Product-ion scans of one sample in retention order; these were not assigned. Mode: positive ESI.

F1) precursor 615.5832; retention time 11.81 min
615.5814:999 612.5280:21

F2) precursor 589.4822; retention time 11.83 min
589.4804:999 587.5490:247 381.3016:36 327.3408:56 310.3105:128

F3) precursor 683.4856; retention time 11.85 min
617.5012:80 616.5001:477 615.4952:999 327.2263:21 90.9774:27

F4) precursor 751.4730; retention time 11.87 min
748.5565:54 617.5061:56 616.4985:567 615.4993:999 184.0746:163

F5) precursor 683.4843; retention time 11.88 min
617.5037:59 616.5015:446 615.4970:999 90.9797:22

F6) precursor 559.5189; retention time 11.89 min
559.5181:999 557.4965:23

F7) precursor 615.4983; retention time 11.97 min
615.4957:999 613.5613:19 613.5012:12 598.5477:16 339.2910:33 333.2419:13 311.2591:26 137.0542:15

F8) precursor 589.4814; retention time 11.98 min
589.4825:999 587.5491:221 311.2622:74 310.3075:62

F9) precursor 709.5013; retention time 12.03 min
707.4807:39 707.1682:75 706.1428:63 643.5162:103 642.5110:419 641.5135:999

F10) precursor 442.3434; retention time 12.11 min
216.1073:232 215.1039:999

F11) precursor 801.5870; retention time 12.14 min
801.5837:999 799.6091:107 798.5765:56 667.5317:86 573.3846:53 545.3375:90 279.1211:183 184.0722:228

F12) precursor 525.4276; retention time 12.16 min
523.5980:83 522.5977:170 506.5309:52 488.4899:64 269.3055:86 268.3026:222 233.1132:53 216.1100:119 215.1043:999

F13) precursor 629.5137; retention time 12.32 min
629.5140:999 627.5728:73 626.5468:41 325.2728:44 144.0807:49

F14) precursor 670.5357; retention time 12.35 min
604.5553:125 603.5531:343 603.4946:55 602.5482:999

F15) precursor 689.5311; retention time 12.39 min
689.5341:999 687.5922:45 686.4404:67 645.4780:47 619.5156:83 618.5199:263 546.4658:44 545.4606:72 523.4762:58 462.3204:39 433.2937:177 412.3110:46 411.3074:51 167.0664:99

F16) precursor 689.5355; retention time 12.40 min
689.5342:999 687.4921:45 687.4522:43 687.4017:33 686.5973:47 686.4484:66 619.5143:47 618.5148:296 617.5143:70 545.4584:49 524.4769:39 523.4781:70 461.3152:46 433.2941:136 411.3159:68

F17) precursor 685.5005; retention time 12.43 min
619.5209:118 618.5178:476 617.5140:999 90.9787:62

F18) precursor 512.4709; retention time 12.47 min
512.4677:261 453.3952:61 283.2628:145 256.2620:135 233.1146:56 216.1083:114 215.1048:999 215.0663:32 144.1035:40 85.0314:70

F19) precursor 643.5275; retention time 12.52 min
643.5294:999 402.2718:44 401.2700:136 400.2710:455 399.2655:354 298.2387:61 297.2420:282 296.2420:430

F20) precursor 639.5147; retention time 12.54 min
639.5069:34 637.5496:46 636.5594:60 621.5757:36 401.2739:62 400.2739:219 399.2681:965 399.2067:30 366.3098:44 311.3013:31 298.2357:57 297.2418:162 296.2408:999 283.2616:36 270.2254:57 268.2637:34 264.2672:42 144.0820:54

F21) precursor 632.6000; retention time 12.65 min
614.5900:61 280.2665:169 264.2676:32 263.2551:181 262.2521:999 250.2531:116

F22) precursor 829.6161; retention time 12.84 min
829.6152:999 827.7963:56 827.6382:89 826.7620:60 574.3743:60 573.3735:59 279.1203:196

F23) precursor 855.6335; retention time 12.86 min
855.6345:999 853.6561:23 853.6088:28 787.6733:37 600.3957:44 599.3939:93 583.5119:22 574.3793:23 573.3753:64 280.1257:35 279.1234:201

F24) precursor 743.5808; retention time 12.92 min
743.5858:999 741.5618:31 606.5157:38 605.5063:29 572.4743:27 571.4714:48 549.4902:43 515.3665:37 493.3906:25 489.3600:55 488.3492:34 487.3374:72 467.3666:26 461.3219:23 195.0968:61

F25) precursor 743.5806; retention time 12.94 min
743.5805:999 741.6281:36 741.5775:24 701.4456:26 606.5255:27 605.5154:95 571.4708:36 550.4863:35 516.3708:26 515.3774:34 489.3571:42 488.3404:24 487.3411:76 461.3179:25 195.1013:65 184.0736:31 95.0968:24

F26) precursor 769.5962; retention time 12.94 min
769.5960:999 632.5311:197 631.5281:512 487.3372:55 184.0723:84

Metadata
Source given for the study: food metagenome
Instrument: maXis
Study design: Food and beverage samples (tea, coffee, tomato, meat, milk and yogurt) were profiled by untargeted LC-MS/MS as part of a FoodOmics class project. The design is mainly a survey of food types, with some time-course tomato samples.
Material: beef
Method: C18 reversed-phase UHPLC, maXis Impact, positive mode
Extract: ethanol
Title: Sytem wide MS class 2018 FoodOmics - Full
